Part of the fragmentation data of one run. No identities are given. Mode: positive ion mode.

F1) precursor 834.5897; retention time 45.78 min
```
207.933|88
627.599|112
649.585|999
650.560|51
747.534|313
752.631|47
816.492|60
```

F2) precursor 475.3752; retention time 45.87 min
```
99.118|363
141.068|757
155.112|401
169.057|372
289.089|999
303.193|644
307.164|367
317.140|786
321.182|241
335.226|284
```

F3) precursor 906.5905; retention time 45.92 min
```
286.959|255
429.144|999
601.655|342
721.813|350
752.664|212
819.600|357
821.641|264
846.716|259
861.634|217
888.727|297
```

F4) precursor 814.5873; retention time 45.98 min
```
184.072|999
185.076|78
207.052|421
341.303|102
342.306|126
343.308|61
628.531|69
629.541|538
631.466|75
673.516|85
```

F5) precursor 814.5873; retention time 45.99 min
```
627.638|100
628.655|111
629.598|999
673.605|80
```

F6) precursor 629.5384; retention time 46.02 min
```
269.136|42
341.280|500
342.304|999
343.317|590
345.307|52
611.563|72
```

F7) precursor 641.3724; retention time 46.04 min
```
194.942|999
355.381|219
456.368|150
459.420|101
577.687|99
578.587|112
581.383|141
583.469|126
622.938|127
623.697|524
```

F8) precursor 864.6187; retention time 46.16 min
```
184.154|183
623.574|137
679.596|999
681.467|102
765.752|96
779.615|653
805.640|98
806.659|319
846.708|398
847.881|199
```

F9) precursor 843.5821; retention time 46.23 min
```
163.086|49
184.072|999
185.076|182
186.076|103
193.036|274
198.973|379
214.994|47
221.067|538
537.266|52
553.377|48
```

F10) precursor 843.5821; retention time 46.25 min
```
184.114|198
221.120|291
483.383|176
583.572|765
651.658|363
658.717|999
745.565|158
783.602|195
797.854|158
825.768|518
```

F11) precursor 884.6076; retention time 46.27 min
```
258.069|476
627.596|999
699.622|656
743.568|120
778.580|165
783.600|340
797.669|559
802.701|388
824.649|135
866.639|397
```

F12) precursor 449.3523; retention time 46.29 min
```
141.059|672
142.088|612
143.050|151
289.055|433
290.178|867
291.136|999
308.176|264
309.173|382
431.357|336
432.850|171
```

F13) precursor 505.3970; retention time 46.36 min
```
282.118|86
283.104|109
429.746|176
447.354|116
460.247|643
469.562|121
487.454|999
488.367|357
489.198|82
496.982|153
```

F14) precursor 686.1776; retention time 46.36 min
```
223.062|557
225.042|193
281.050|438
285.008|197
297.080|53
299.060|520
341.017|88
355.068|999
359.027|130
429.087|160
```

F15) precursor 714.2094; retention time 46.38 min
```
355.018|227
371.041|156
573.505|999
655.573|67
```

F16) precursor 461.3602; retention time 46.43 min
```
85.102|213
99.066|238
141.100|681
148.988|211
155.044|472
289.099|999
303.067|806
307.169|341
321.223|350
443.385|133
```

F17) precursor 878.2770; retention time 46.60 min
```
281.037|237
341.059|121
355.054|999
371.118|261
429.149|247
445.137|279
503.097|290
577.184|123
815.141|520
819.562|268
```

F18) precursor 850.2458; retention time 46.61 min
```
120.965|217
184.072|313
222.012|999
223.016|156
224.016|72
650.514|82
651.517|83
```

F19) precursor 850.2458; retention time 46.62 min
```
221.938|424
280.928|139
355.018|639
371.067|213
429.003|173
445.063|201
503.117|173
650.561|241
748.550|287
815.109|999
```

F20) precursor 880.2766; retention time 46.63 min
```
281.006|291
355.059|867
356.090|474
357.069|660
371.129|281
431.165|260
447.179|249
793.604|639
817.168|999
820.695|263
```

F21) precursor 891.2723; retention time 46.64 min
```
606.203|999
607.220|354
705.578|480
706.676|322
803.635|501
804.496|279
831.611|378
832.678|247
872.732|616
873.716|551
```

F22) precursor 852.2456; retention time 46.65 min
```
97.103|54
146.980|101
184.072|999
222.013|77
259.245|57
305.979|405
357.064|83
422.259|53
562.295|62
669.478|172
```

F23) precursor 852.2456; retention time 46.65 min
```
355.034|360
356.059|145
357.062|276
373.078|99
445.124|100
447.211|106
505.210|107
793.641|114
816.598|267
817.244|999
```

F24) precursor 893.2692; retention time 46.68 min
```
605.582|418
608.237|485
629.634|497
707.568|612
708.814|444
808.536|507
835.198|672
837.491|999
845.459|420
875.787|858
```

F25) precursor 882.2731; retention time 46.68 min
```
163.064|65
184.072|999
185.073|62
433.337|69
602.958|70
725.410|68
750.775|69
770.472|66
794.471|124
795.491|229
```

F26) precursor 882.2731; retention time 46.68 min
```
355.142|487
356.099|619
357.087|999
358.090|280
373.089|345
447.113|253
505.235|241
794.600|327
795.608|466
819.323|820
```

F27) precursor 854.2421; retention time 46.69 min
```
184.056|115
355.011|124
356.063|141
357.044|290
447.120|108
505.205|108
794.564|135
795.624|193
818.565|252
819.233|999
```

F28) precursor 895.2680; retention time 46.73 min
```
635.579|378
651.712|773
709.541|526
710.723|369
834.577|328
835.558|937
836.444|463
838.548|679
876.856|999
877.779|671
```

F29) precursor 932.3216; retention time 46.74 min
```
286.973|999
287.926|136
627.699|193
667.657|73
668.610|63
813.573|64
845.666|69
896.592|114
914.072|147
914.832|269
```

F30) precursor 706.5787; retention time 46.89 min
```
184.072|999
185.076|215
186.077|150
```

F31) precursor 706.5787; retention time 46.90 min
```
183.999|999
185.011|363
186.005|276
688.586|172
```

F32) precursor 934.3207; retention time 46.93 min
```
283.038|212
286.953|999
545.495|147
629.674|149
655.618|231
673.773|348
674.622|776
874.622|147
898.603|275
916.772|752
```

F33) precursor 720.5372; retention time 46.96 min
```
184.072|999
185.076|233
186.077|101
```

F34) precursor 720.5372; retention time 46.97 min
```
183.962|999
184.970|294
185.948|106
596.490|113
661.526|118
702.591|77
720.527|52
```

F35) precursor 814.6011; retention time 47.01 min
```
183.995|71
627.566|93
628.618|100
629.599|999
673.572|765
756.605|241
796.769|73
```

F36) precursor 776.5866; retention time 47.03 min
```
183.963|167
591.514|94
635.538|999
717.584|67
718.553|299
758.586|206
```

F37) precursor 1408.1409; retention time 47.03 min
```
124.999|106
184.072|999
185.076|123
```

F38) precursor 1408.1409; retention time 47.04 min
```
703.629|570
704.623|999
705.618|557
886.716|288
887.702|658
888.679|493
```

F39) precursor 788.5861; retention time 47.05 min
```
184.016|212
603.584|999
604.361|50
647.566|400
729.536|65
730.585|54
770.721|79
```

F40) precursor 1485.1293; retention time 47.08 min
```
703.653|537
781.732|70
782.660|858
796.615|106
964.950|92
965.736|999
```

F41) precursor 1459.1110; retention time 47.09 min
```
703.614|499
756.594|845
770.635|92
939.662|999
```

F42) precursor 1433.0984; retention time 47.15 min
```
703.630|633
730.589|813
744.630|83
913.647|999
1081.628|73
1173.247|59
```

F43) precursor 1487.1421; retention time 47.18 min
```
703.625|287
704.637|505
705.639|261
757.609|80
782.651|471
783.635|881
784.629|479
965.678|404
966.720|999
967.707|840
```

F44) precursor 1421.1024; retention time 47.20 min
```
703.610|549
704.617|555
717.793|57
718.634|689
719.596|650
732.682|85
733.611|84
901.667|746
902.677|999
```

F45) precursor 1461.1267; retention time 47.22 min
```
703.680|414
704.656|575
705.644|261
756.646|476
757.666|917
758.633|573
771.729|116
939.678|378
940.751|999
941.728|953
```

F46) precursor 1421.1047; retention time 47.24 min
```
703.627|578
717.676|48
718.577|719
732.598|84
901.634|999
```

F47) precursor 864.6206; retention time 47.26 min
```
184.008|307
625.652|170
665.622|227
679.688|999
779.801|134
805.713|222
806.621|961
832.782|146
846.708|841
847.870|151
```

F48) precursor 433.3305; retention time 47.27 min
```
98.984|999
149.022|620
208.952|120
210.949|125
414.333|60
415.339|52
```

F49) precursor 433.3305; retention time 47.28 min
```
85.119|318
127.079|546
141.085|650
275.129|999
289.121|972
293.197|294
307.154|258
320.956|262
323.007|217
415.378|416
```

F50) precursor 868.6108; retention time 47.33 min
```
258.037|734
564.267|343
584.212|166
611.600|739
683.678|999
767.690|370
809.582|219
810.686|194
836.588|145
850.486|759
```

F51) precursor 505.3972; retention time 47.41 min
```
281.174|187
375.296|159
431.210|112
442.362|113
446.683|131
460.395|957
469.505|213
487.535|999
488.472|467
489.246|171
```

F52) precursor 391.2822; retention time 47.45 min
```
113.058|336
148.961|999
166.987|229
260.953|241
279.079|928
373.230|77
```

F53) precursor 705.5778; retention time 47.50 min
```
184.072|999
185.076|253
186.077|120
```

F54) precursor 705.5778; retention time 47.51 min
```
184.001|999
184.999|330
185.963|138
687.694|246
```

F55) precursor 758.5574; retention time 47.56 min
```
183.963|999
184.940|252
185.944|102
281.061|71
429.112|43
503.135|66
699.592|44
```

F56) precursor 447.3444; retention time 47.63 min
```
99.062|163
141.057|686
148.995|63
289.078|999
307.161|330
```

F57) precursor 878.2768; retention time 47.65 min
```
281.073|217
341.085|145
355.072|999
371.192|320
429.122|284
445.083|315
503.202|314
815.110|479
859.772|86
860.568|140
```

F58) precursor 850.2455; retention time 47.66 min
```
280.951|146
355.037|716
371.086|207
429.051|145
445.105|173
503.161|189
577.170|103
813.981|88
815.260|999
832.681|114
```

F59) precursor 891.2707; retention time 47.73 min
```
606.218|338
705.909|334
706.683|517
726.817|316
803.628|356
832.633|462
858.458|520
859.610|447
872.837|999
873.710|989
```

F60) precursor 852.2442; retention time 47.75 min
```
355.037|311
356.110|197
357.137|280
371.155|138
579.199|161
667.685|198
793.608|194
816.583|295
817.203|999
834.686|160
```

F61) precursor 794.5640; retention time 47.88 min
```
184.039|999
577.584|105
653.661|148
735.525|128
776.655|52
```

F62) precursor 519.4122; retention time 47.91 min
```
95.085|420
100.111|630
123.080|395
123.116|325
184.071|538
263.235|458
280.263|999
281.266|356
500.479|772
501.479|717
```

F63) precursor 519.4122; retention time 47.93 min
```
280.339|101
281.206|75
459.277|50
461.415|60
473.473|46
474.325|201
484.409|45
500.556|290
501.481|567
502.609|999
```

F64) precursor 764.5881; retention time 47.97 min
```
184.012|183
579.583|53
623.563|999
706.581|163
```

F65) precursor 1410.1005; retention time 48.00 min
```
703.673|516
704.680|608
706.602|714
707.617|632
720.623|75
721.696|87
889.670|745
890.696|999
891.491|47
```

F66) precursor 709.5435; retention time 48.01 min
```
184.072|999
185.076|341
186.077|306
```

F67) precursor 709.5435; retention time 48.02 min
```
183.989|999
184.999|441
186.001|390
187.032|59
```

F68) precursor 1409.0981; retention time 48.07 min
```
703.662|628
706.587|776
720.620|63
889.683|999
```

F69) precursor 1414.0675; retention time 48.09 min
```
706.647|568
707.624|999
708.597|548
720.648|85
721.644|144
722.647|84
890.725|54
891.671|41
1355.152|52
```

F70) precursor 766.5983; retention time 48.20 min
```
183.972|999
496.345|66
583.636|83
625.607|310
661.475|43
707.529|332
708.621|141
721.528|299
748.643|69
```

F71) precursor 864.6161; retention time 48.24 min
```
679.740|412
728.694|95
801.421|58
804.834|52
805.745|109
806.723|999
846.776|119
```

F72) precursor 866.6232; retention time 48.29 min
```
184.114|290
625.634|176
681.740|999
683.477|220
728.683|208
803.538|219
807.685|455
808.785|523
848.720|567
849.807|212
```

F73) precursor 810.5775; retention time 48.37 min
```
124.999|40
184.072|999
185.076|320
186.077|283
187.080|47
```

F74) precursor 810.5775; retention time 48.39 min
```
183.984|999
184.972|357
185.984|278
187.000|56
728.578|165
```

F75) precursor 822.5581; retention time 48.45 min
```
183.976|999
299.962|171
450.311|163
478.340|198
506.270|119
534.344|68
762.530|252
763.555|202
804.591|938
805.446|76
```

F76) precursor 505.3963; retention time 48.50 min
```
184.061|113
265.227|173
266.327|201
281.131|152
283.063|115
447.461|114
460.316|471
487.421|999
488.416|612
489.255|171
```

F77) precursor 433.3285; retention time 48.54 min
```
98.984|999
149.022|405
208.952|153
210.949|162
```

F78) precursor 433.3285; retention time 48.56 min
```
127.114|526
141.066|543
148.997|142
275.086|999
289.104|841
293.144|230
307.228|241
320.939|365
322.935|282
415.348|228
```

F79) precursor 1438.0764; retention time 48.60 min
```
706.569|921
720.610|121
732.593|999
746.554|138
889.609|57
915.717|56
1379.064|55
```

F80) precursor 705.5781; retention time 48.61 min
```
184.095|999
185.100|336
652.676|102
687.745|169
```

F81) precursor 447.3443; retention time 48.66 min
```
85.103|191
99.077|162
141.071|733
149.035|68
289.114|999
307.178|369
```

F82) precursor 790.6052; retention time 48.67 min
```
183.998|279
605.602|999
649.585|436
732.606|393
772.642|54
```

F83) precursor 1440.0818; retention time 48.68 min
```
706.596|592
707.583|883
708.587|480
720.578|91
721.595|117
732.601|558
733.603|999
734.571|607
747.594|140
748.647|93
```

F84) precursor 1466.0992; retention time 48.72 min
```
732.648|602
733.653|999
734.619|542
746.678|98
747.669|153
748.650|81
916.738|53
917.721|45
1407.108|72
```

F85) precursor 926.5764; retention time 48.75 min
```
540.455|189
550.747|223
602.801|213
620.157|206
665.341|176
667.675|141
720.555|234
745.685|162
866.512|149
908.623|999
```

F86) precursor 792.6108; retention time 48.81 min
```
184.026|218
607.642|172
623.578|999
651.603|131
733.590|71
734.661|165
774.529|94
```

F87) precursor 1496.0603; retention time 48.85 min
```
706.654|255
732.684|416
746.540|145
748.670|282
764.639|999
790.682|420
915.923|152
1129.654|237
1130.614|382
1437.283|340
```

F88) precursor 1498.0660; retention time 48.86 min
```
732.630|772
734.681|279
750.649|199
764.614|254
765.752|374
766.693|999
767.364|270
792.845|230
1132.010|422
1439.218|205
```

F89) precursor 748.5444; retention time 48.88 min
```
183.980|999
362.259|40
688.523|112
689.571|102
730.600|444
```

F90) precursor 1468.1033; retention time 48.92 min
```
124.999|47
184.072|999
185.076|208
186.077|108
```

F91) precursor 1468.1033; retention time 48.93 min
```
732.598|247
733.615|717
734.599|999
735.601|706
736.623|271
747.620|97
748.620|129
749.668|94
917.713|77
1409.154|70
```

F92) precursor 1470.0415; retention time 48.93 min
```
124.999|45
184.072|999
185.076|235
186.077|113
652.442|40
1297.803|116
```

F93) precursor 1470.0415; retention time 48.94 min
```
706.555|312
732.719|350
734.599|921
735.582|999
736.632|816
737.626|514
738.665|295
764.750|461
1104.120|349
1117.478|293
```

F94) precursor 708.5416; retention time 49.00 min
```
184.072|999
185.076|261
186.077|116
```

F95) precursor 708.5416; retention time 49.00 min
```
184.008|999
184.984|315
185.989|132
```

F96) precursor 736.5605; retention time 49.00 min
```
184.072|999
185.076|377
186.077|424
187.080|102
```

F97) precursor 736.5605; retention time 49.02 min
```
184.003|999
184.974|477
185.964|521
186.957|132
```

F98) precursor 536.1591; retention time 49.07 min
```
149.044|564
167.054|125
184.072|175
221.083|119
281.050|726
299.060|999
341.016|103
344.974|215
359.027|161
415.034|440
```

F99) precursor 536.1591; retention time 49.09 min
```
281.013|256
503.135|428
519.115|999
```

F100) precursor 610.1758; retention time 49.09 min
```
149.044|153
184.072|445
221.083|291
239.094|119
281.050|146
285.008|287
299.060|180
355.068|999
400.983|102
415.035|98
```

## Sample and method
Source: Mus musculus
Instrument: LTQ Orbitrap Velos Pro
Time: 7 days
Treatment: mock inoculation (PBS)
Method: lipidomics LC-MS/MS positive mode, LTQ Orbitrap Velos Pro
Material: lung
Title: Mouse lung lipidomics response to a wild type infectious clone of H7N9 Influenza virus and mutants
